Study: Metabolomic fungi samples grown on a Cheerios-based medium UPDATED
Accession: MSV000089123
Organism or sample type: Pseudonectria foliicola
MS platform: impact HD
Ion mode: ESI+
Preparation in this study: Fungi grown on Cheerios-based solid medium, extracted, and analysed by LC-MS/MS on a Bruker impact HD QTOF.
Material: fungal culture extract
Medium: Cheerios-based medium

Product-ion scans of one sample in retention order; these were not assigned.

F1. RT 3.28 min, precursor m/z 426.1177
123.039   263
123.076   247
127.055   240
171.120   254
206.086   263
211.086   273
223.092   349
225.053   240
233.073   323
239.079   217
239.120   267
251.166   234
253.058   247
253.108   313
267.110   231
272.066   217
276.086   9999
277.088   1211
278.097   372
312.056   612
312.146   221
350.098   293
426.119   4951

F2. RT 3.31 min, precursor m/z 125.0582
82.040   700
95.012   576
95.047   803
105.039   446
110.035   9999
111.038   1476

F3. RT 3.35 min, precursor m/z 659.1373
123.041   938
137.057   441
173.021   1606
177.052   1157
193.082   483
195.028   1374
207.103   403
209.048   431
209.078   872
217.009   1621
223.092   554
237.106   507
255.122   455
267.118   597
301.069   649
325.165   792
327.179   408
329.152   441
337.161   649
339.146   540
341.061   9999
341.158   1222
342.068   2527
343.065   436
359.074   441
361.048   588
385.182   682
625.101   773

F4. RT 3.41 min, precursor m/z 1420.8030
259.059   9999
260.062   1564
261.065   203
517.113   1053
518.118   291

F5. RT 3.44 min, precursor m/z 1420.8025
259.059   9999
260.061   1442
261.065   314
281.045   316
512.275   221
513.284   104
517.113   1119
518.116   335
519.118   154
539.085   135

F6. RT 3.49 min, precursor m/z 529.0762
259.060   436
389.068   198
399.049   516
400.055   209
401.065   188
417.060   3537
418.064   934
419.074   277
427.044   5756
428.048   1874
429.048   248
430.037   217
431.040   178
431.076   463
445.055   9999
446.058   2473
447.061   439
459.070   898
460.078   313
463.067   568
469.055   744
470.058   328
472.043   806
473.046   323
487.066   3942
488.068   1061
489.070   373
529.076   613

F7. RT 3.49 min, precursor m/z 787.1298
197.074   187
217.048   363
251.091   194
259.058   1900
260.060   340
283.118   234
285.128   192
327.175   210
388.040   222
417.062   194
418.061   348
427.046   385
428.042   230
445.054   4140
446.062   921
447.068   277
459.069   473
469.047   748
472.050   257
487.066   9999
488.068   2307
489.068   638
505.079   344
511.064   253
512.066   192
529.076   9647
530.079   2763
531.082   652

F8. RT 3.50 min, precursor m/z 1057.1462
445.054   861
446.060   367
487.063   3039
488.068   2060
499.064   323
511.064   396
529.075   9999
530.078   2761
531.087   465
551.061   524

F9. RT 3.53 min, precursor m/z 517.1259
123.040   148
139.086   186
170.076   156
181.081   267
216.040   239
217.045   542
237.106   164
259.059   2143
260.059   392
271.114   156
273.218   170
301.019   399
315.031   1106
319.228   177
354.093   156
388.047   296
431.073   2573
432.080   861
433.082   198
439.094   398
445.091   287
467.094   230
473.086   9999
474.090   2663
475.091   362
485.097   579
486.106   314
515.096   2617

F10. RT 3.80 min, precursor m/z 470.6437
121.062   657
123.042   334
136.060   6889
137.061   705
150.090   6132
151.091   420
161.059   535
191.069   385
195.111   477
209.077   361
211.088   649
217.048   5493
218.051   838
242.093   395
259.059   9999
260.061   1520
271.058   429
283.060   1111
297.074   353
307.062   364
310.070   361
311.063   368
324.061   1814
325.070   1976
326.069   471
335.053   351
353.066   2315
354.071   420

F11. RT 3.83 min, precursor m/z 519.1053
123.041   408
130.050   286
169.083   299
181.081   408
187.072   399
197.079   294
217.045   384
255.063   266
270.086   1625
293.136   314
298.016   1184
299.029   281
301.015   9999
302.018   1542
303.011   680
311.139   334
315.031   1546
316.034   768
342.042   2359
343.044   678
384.052   423
399.057   380
427.055   903
445.069   6635
446.075   1599
447.072   617
461.085   283
475.068   303

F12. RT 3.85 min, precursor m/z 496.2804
142.085   490
176.142   447
188.142   188
268.132   200
401.221   107
419.232   9999
420.236   3208
421.238   378
436.259   858
437.262   313
451.259   229
461.242   342
462.243   126
479.254   4672
480.257   1549
481.261   251
496.281   4426

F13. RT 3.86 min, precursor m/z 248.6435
123.078   143
142.085   522
148.111   325
149.119   197
150.127   159
161.119   362
168.093   262
174.127   601
175.023   532
175.130   174
176.141   1098
177.143   208
181.083   237
182.088   9999
183.092   205
188.031   209
188.141   625
189.147   190
191.094   3061
192.094   204
200.100   539
210.119   645
212.100   831
215.059   170
221.104   725
229.085   312
230.110   184
233.079   639

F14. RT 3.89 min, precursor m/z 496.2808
99.043   230
123.039   217
137.056   222
142.084   816
153.052   222
163.073   209
176.144   473
181.084   309
188.142   245
209.076   292
239.084   240
251.125   394
268.135   300
301.016   432
302.019   227
317.012   502
419.233   9999
420.237   3117
421.235   222
436.257   956
437.261   417
445.061   278
451.262   218
461.244   456
479.255   3637
480.258   1523
481.264   228
496.281   3091

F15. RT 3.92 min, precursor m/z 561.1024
301.016   2795
342.041   646
384.055   434
399.051   448
401.063   422
417.061   2284
418.064   670
419.072   739
427.044   3244
428.048   660
431.075   408
441.059   546
445.054   8983
446.057   2317
459.070   1362
460.073   557
461.085   693
463.065   383
469.054   1261
470.057   392
472.043   506
487.066   9999
488.069   2851
489.072   581
519.090   394
529.075   2666
530.078   1034
561.103   9647

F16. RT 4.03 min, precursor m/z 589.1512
151.037   1493
217.048   2578
259.022   1858
277.032   967
285.002   2136
303.014   827
341.066   3213
367.043   2531
385.089   1406
388.115   1784
389.118   4260
407.078   2073
414.097   2381
415.099   8935
416.100   1638
433.056   9999
434.057   2489
440.081   911
441.077   5488
442.081   886
457.107   1391
483.088   1694
488.135   784
489.131   2844
490.134   834
514.119   959
515.112   5673
516.121   1708

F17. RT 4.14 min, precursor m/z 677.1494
189.053   955
195.100   178
209.044   9999
210.046   1211
217.050   349
219.028   511
285.038   1064
285.074   316
286.044   172
303.057   198
313.036   1654
314.037   255
331.041   306
351.085   272
389.066   172
391.244   347
407.074   610
408.081   210
417.058   665
418.068   246
435.072   1402
436.075   336
449.084   696
463.065   1274
464.070   439
467.100   353
477.085   478
599.122   186

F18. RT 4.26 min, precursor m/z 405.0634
95.084   454
97.063   295
113.058   298
123.078   287
133.098   266
177.050   337
223.094   305
245.020   303
255.061   326
273.021   608
284.020   269
299.039   558
300.007   757
300.039   368
301.016   3108
302.015   506
314.026   506
315.027   339
317.010   1518
318.013   613
327.032   9999
328.037   1647
329.047   8568
330.053   1456
331.034   258
373.036   1362
374.041   318
402.293   298

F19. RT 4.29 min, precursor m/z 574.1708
123.041   944
137.056   893
181.081   817
192.065   3305
197.078   567
217.051   2446
237.110   609
239.125   480
255.118   511
259.058   862
283.062   621
285.075   927
295.059   1261
295.096   710
297.076   581
313.071   685
323.056   1610
323.091   3193
324.059   494
324.097   933
335.220   823
351.084   2438
352.090   1048
369.191   545
514.154   553
542.145   9999
543.148   3298
544.152   680

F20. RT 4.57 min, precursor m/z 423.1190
93.056   154
95.083   108
110.059   368
122.059   231
123.077   117
124.074   432
137.058   174
138.053   4392
139.058   374
147.091   421
152.069   722
153.077   9999
154.083   1627
155.082   161
159.116   118
173.095   430
175.074   244
186.018   528
187.112   254
195.101   110
204.029   365
228.028   504
243.131   116
349.082   165
350.090   203
363.099   161
364.102   176
381.113   116

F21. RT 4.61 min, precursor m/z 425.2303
107.085   292
109.063   288
119.048   281
119.084   689
123.040   493
129.069   338
137.058   4021
138.055   2097
147.079   845
153.077   3811
154.082   836
157.064   308
160.051   561
161.059   1597
174.065   455
175.074   9999
176.077   911
177.090   721
187.075   515
188.081   501
189.089   1656
201.091   745
215.108   433
229.122   370
231.134   337
237.108   354
241.123   381
243.138   829

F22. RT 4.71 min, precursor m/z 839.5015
109.059   154
123.041   358
123.078   197
124.072   285
137.058   178
138.055   197
152.069   2658
153.077   4296
154.084   265
193.083   268
195.097   314
209.080   207
225.142   148
237.109   185
253.102   243
262.150   180
270.037   410
271.112   187
295.149   190
323.142   154
325.163   151
351.182   249
383.229   149
395.209   265
423.120   6689
423.227   210
424.122   232
839.502   9999

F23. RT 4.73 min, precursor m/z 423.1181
92.047   317
93.056   555
108.042   108
109.050   566
110.059   265
122.058   307
123.066   122
124.074   2319
125.059   162
125.078   153
138.053   3879
139.057   324
152.069   2790
153.077   9999
154.081   962
174.114   403
216.040   544
217.047   176
243.027   101
245.200   240
270.039   831
423.117   217

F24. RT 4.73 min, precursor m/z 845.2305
124.074   431
138.054   153
152.069   2903
153.077   5126
154.081   490
270.039   592
423.118   9999
424.122   2500
425.124   413

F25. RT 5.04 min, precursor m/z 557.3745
123.041   103
137.056   67
181.085   55
223.093   50
389.186   53
417.216   138
557.375   9999

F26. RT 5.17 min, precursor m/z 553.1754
133.100   720
187.148   533
198.043   1016
202.097   577
203.105   1048
217.988   5639
218.995   2135
219.986   3037
220.992   1099
223.050   431
224.058   513
233.012   9999
234.015   1221
235.009   5805
236.014   495
237.067   2680
238.074   3654
239.068   784
240.072   773
242.129   424
268.145   430
273.044   711
277.100   622
278.105   1043
313.075   2118
314.079   455
315.073   1354
321.170   1154

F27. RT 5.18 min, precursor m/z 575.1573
97.063   478
123.042   355
161.056   1734
198.045   343
217.988   1255
218.996   541
219.987   1449
220.993   323
233.013   1612
235.008   2372
236.013   619
237.072   950
238.075   773
239.061   383
268.144   1734
269.149   940
289.097   555
304.119   571
305.116   373
315.072   577
329.159   355
339.085   525
341.091   611
362.083   742
485.162   349
501.160   389
513.153   367
575.158   9999

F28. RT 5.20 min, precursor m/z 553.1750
133.099   934
149.058   509
159.115   557
173.132   543
187.148   568
198.042   798
202.098   498
203.105   1406
217.988   6874
218.994   2363
219.985   3623
220.993   1055
223.050   713
233.012   9999
234.015   1023
235.009   6088
237.066   2878
238.074   3901
239.067   946
240.072   973
243.135   493
263.083   594
273.046   547
277.096   647
278.105   1225
313.075   2151
315.072   1401
321.169   987

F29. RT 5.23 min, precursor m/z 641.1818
123.040   914
123.114   756
137.057   488
151.108   405
164.078   388
181.080   634
193.079   429
195.099   712
209.077   585
239.128   424
255.121   440
267.119   723
295.151   861
309.127   413
313.159   413
341.154   558
539.161   577
540.166   3235
541.166   7875
542.170   2871
543.176   515
566.149   2922
567.147   9999
568.149   4423
569.147   572
609.158   904
623.171   534
641.188   2004

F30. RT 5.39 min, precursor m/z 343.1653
95.083   436
97.062   832
99.042   362
106.064   8544
107.047   357
107.068   600
109.064   723
109.100   387
111.041   580
115.075   387
123.080   1125
123.117   362
132.043   2021
133.048   342
133.098   956
147.083   392
150.054   9999
151.057   619
173.092   411
175.110   401
177.130   500
183.063   426
191.142   401
197.112   485
209.079   570
237.112   337
287.054   1060
341.268   609

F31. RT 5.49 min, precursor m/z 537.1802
123.039   996
187.111   1166
202.097   1061
203.104   1953
217.989   7768
218.994   3005
219.985   3796
220.993   2375
233.012   9999
234.012   1297
235.009   6806
236.011   944
236.061   1114
237.067   4453
238.074   5898
239.072   1137
240.069   1284
243.135   1603
268.144   1665
269.149   927
273.044   934
277.099   1130
278.106   2074
279.114   960
313.075   4318
314.078   1301
315.071   2431
339.090   953

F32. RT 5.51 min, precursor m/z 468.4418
81.069   199
84.080   321
85.063   222
89.059   139
95.086   153
102.090   1499
123.039   151
123.115   469
128.105   267
165.050   118
177.108   130
184.171   253
223.092   110
225.074   109
281.131   108
283.171   145
311.294   7494
312.297   1483
313.303   146
328.322   1631
329.324   299
368.353   9999
369.357   2759
370.360   283
394.366   107
412.376   354
465.294   107
468.442   5610

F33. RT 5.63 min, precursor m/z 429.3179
97.064   697
101.057   690
111.042   1120
111.081   867
123.040   1495
123.078   1660
135.080   1072
137.094   915
139.073   683
157.101   1216
161.091   683
169.087   683
171.079   950
173.095   690
174.100   676
179.071   922
181.082   1106
183.066   826
199.109   915
200.114   1079
222.131   697
223.092   1045
224.147   751
228.145   950
265.155   908
266.160   806
368.267   984
429.317   9999

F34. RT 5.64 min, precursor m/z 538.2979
123.039   1849
123.078   817
137.057   1279
138.062   3049
151.072   4887
152.078   3755
153.050   953
154.058   1195
165.085   1369
166.094   1009
179.066   958
180.112   1279
181.080   2293
193.081   1404
197.080   896
207.097   1037
209.080   1240
249.112   1020
251.130   964
253.142   1014
271.058   812
280.164   3347
295.113   1077
295.151   2175
296.156   975
309.167   9999
310.171   1617
409.220   930

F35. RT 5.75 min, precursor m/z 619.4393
123.039   371
123.078   218
137.093   225
141.090   170
193.084   212
209.076   206
211.097   228
255.114   262
267.118   309
283.114   251
289.942   208
329.155   346
339.146   301
341.156   349
347.253   171
377.264   177
388.245   570
389.248   227
393.969   330
415.968   181
455.987   175
477.986   345
540.004   909
558.018   393
617.313   174
617.351   225
617.400   265
619.440   9999

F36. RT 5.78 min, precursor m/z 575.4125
113.059   575
121.063   691
123.040   1074
123.080   691
137.057   768
137.095   440
165.089   510
177.088   498
179.065   490
181.082   908
193.083   456
193.119   402
253.137   722
255.123   745
265.105   402
269.142   386
271.119   540
295.149   486
313.160   900
325.157   490
329.154   594
341.152   610
361.269   413
369.194   448
573.281   853
573.393   803
573.433   479
575.413   9999

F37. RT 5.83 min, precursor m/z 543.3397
123.040   736
123.079   372
137.056   436
138.064   256
149.073   541
151.073   223
152.077   217
163.071   243
179.104   195
181.080   617
182.088   208
195.099   273
209.078   464
223.096   276
232.129   517
237.108   219
261.128   195
267.120   414
279.120   262
295.152   222
334.274   334
407.240   9999
408.245   1831
409.246   390
411.305   435
487.274   806
523.352   342
543.341   7904

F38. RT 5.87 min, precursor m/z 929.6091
123.041   114
474.282   2397
475.285   774
476.298   9999
477.300   2785
478.306   519
543.341   113

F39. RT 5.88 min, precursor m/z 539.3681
95.085   396
99.042   394
107.084   426
123.041   760
137.056   548
151.072   434
181.082   1273
193.081   801
195.099   500
209.079   388
221.116   418
223.094   453
237.112   953
245.163   548
253.142   418
265.186   464
293.136   404
295.117   603
295.149   475
317.150   1181
321.179   4416
322.184   738
341.161   445
351.173   424
395.254   1737
407.239   9999
408.243   765
539.362   456

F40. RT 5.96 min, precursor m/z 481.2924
121.066   69
121.099   102
123.041   215
123.082   115
149.057   84
163.073   128
163.111   121
179.068   124
179.104   93
181.084   149
188.103   98
189.086   75
190.122   183
193.083   107
221.115   120
235.126   82
237.109   267
253.137   92
262.108   301
267.121   88
295.113   88
295.151   175
351.170   75
355.224   4877
356.227   975
479.306   108
479.354   111
481.293   9999

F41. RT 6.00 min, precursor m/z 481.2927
89.058   511
109.099   346
121.061   365
121.103   373
123.039   860
123.081   527
124.074   1326
149.056   365
152.068   1468
153.075   820
163.073   435
177.088   544
181.087   422
193.081   611
195.093   411
209.077   476
235.131   503
237.106   446
239.090   368
251.125   449
264.124   1017
267.121   476
295.153   446
339.128   638
355.224   6244
356.228   1544
479.288   392
481.294   9999

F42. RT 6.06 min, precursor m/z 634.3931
123.041   784
123.080   548
137.056   543
181.083   478
183.064   377
193.083   486
195.098   709
197.075   570
209.078   632
237.105   464
253.106   454
255.118   563
265.139   387
293.132   498
293.168   363
325.066   774
329.157   572
330.157   406
335.145   392
335.220   512
349.191   375
371.073   904
385.162   652
386.169   404
532.324   402
578.333   779
579.336   399
634.394   9999

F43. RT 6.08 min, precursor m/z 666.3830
123.039   545
138.062   739
151.072   870
152.081   436
165.088   339
166.095   519
168.076   277
179.105   316
181.083   302
193.082   277
195.098   243
197.076   253
255.118   346
266.148   709
271.058   322
280.162   649
293.172   268
295.150   1756
296.154   483
309.167   1155
323.146   249
351.182   323
407.240   9999
408.242   1932
409.246   274
423.233   507
567.316   359
568.315   253

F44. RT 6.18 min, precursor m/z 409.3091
83.084   773
95.084   582
123.079   728
143.084   738
147.115   679
157.099   892
161.094   587
161.131   821
171.116   1395
173.095   1220
173.132   579
179.142   555
183.115   665
189.127   816
201.126   2693
227.142   690
229.158   4668
230.162   969
231.174   1698
251.143   597
266.165   1748
267.172   1117
283.170   819
284.176   1337
285.183   611
339.230   602
391.300   1260
409.310   9999

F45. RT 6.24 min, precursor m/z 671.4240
123.040   106
137.054   64
151.071   139
181.081   93
195.099   56
197.076   60
209.077   76
219.121   77
237.108   69
253.105   78
255.121   53
266.146   92
279.157   101
295.150   65
329.158   80
341.154   82
360.214   3952
361.217   875
362.221   115
407.240   3532
408.243   803
409.247   133
535.323   100
615.363   282
616.364   175
669.410   169
669.466   82
671.425   9999

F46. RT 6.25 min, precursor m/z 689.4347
123.040   2467
123.078   625
137.056   1540
181.081   956
193.083   574
195.097   762
197.078   1031
209.078   1136
211.093   754
221.115   590
237.110   762
251.126   722
253.103   1069
255.119   1465
287.093   649
288.093   576
313.162   549
329.158   1075
341.157   894
385.185   1107
387.196   757
391.247   627
517.336   547
629.407   584
662.425   606
687.399   1481
687.479   735
689.435   9999

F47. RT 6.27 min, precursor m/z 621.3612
123.039   74
197.079   80
209.074   61
491.224   55
519.293   424
520.296   136
521.306   637
522.309   156
540.003   172
565.300   279
566.303   84
618.365   132
619.364   76
619.434   110
621.361   9999

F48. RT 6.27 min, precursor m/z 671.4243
123.039   373
137.054   270
181.082   235
195.099   305
209.078   421
217.050   188
237.109   219
266.147   205
267.120   196
287.090   303
295.152   269
325.159   205
329.156   267
351.176   298
353.154   200
360.214   6943
361.217   1304
367.176   205
375.188   211
376.192   200
399.200   181
407.241   6796
408.244   1604
449.262   232
450.263   262
535.321   230
604.388   223
671.425   9999

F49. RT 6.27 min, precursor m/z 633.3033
123.041   229
123.080   406
125.020   226
137.057   264
177.088   280
181.083   332
183.059   206
193.082   276
221.117   236
223.094   313
237.106   263
251.125   212
255.120   235
283.112   220
294.047   1384
313.164   324
325.067   9330
326.070   1210
327.077   327
329.157   536
353.062   2002
353.168   215
354.065   292
371.072   9999
372.076   2146
373.082   341
631.448   306
633.305   2986

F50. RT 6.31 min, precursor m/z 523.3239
123.040   107
209.074   109
223.093   105
237.110   134
279.121   106
391.177   104
409.181   125
465.246   1349
466.251   331
521.309   9999
523.320   1077

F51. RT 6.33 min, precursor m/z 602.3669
123.040   138
137.056   86
138.060   68
195.101   72
197.077   107
209.079   101
237.090   116
251.105   122
255.117   66
267.121   73
279.103   108
279.158   189
295.150   70
307.099   76
329.155   119
353.173   203
354.176   64
428.240   122
472.229   132
474.244   104
490.239   123
502.314   109
528.294   131
546.304   1169
547.305   417
548.318   345
549.323   74
602.367   9999
